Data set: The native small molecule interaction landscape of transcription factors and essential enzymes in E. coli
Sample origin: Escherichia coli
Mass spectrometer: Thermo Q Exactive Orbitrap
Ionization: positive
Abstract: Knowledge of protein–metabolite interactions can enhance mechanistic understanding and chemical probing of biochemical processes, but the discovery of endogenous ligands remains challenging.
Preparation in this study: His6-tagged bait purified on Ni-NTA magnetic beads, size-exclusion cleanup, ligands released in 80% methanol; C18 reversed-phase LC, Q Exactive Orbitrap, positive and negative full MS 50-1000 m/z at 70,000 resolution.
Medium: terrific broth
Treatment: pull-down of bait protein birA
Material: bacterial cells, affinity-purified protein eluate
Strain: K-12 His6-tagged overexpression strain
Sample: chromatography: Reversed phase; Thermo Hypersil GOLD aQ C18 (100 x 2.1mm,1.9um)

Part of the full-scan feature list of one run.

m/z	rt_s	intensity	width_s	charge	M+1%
877.818	218	4.6e4	50	-	-
194.117	218	4.1e4	32	-	-
309.168	219	5.0e4	26	-	-
152.070	219	4.6e4	19	-	-
329.244	220	6.1e4	15	-	-
202.216	220	5.4e4	44	-	-
252.119	222	7.0e4	9	-	-
118.094	223	4.1e4	13	-	-
146.153	225	2.5e4	9	-	-
139.987	227	5.6e4	32	-	-
186.911	227	5.1e4	10	-	-
184.888	227	3.7e4	6	-	-
459.110	227	3.2e4	10	-	-
317.218	228	6.0e4	22	-	-
493.407	228	5.7e4	9	-	-
137.115	228	5.4e4	26	-	-
367.148	229	4.4e4	28	-	-
180.101	229	4.3e4	12	-	-
241.230	229	4.1e4	23	-	-
164.143	231	3.3e4	14	-	-
525.083	232	5.4e4	19	-	-
324.169	232	4.0e4	24	-	-
536.234	233	4.8e4	23	-	-
117.986	234	3.6e4	20	-	-
553.129	240	6.8e4	90	-	-
381.190	241	5.7e4	10	-	-
377.178	242	4.1e4	32	-	-
493.407	242	4.0e4	23	-	-
132.138	245	6.9e4	128	-	-
222.148	245	4.3e4	10	-	-
370.043	246	5.7e4	19	-	-
877.817	247	4.8e4	9	-	-
317.210	248	4.8e4	14	-	-
279.263	251	4.4e4	9	-	-
419.118	251	3.1e4	15	-	-
309.168	252	5.5e4	14	-	-
181.100	252	5.1e4	19	-	-
224.257	252	4.3e4	28	-	-
352.032	254	4.9e4	22	-	-
181.131	255	4.8e4	40	-	-
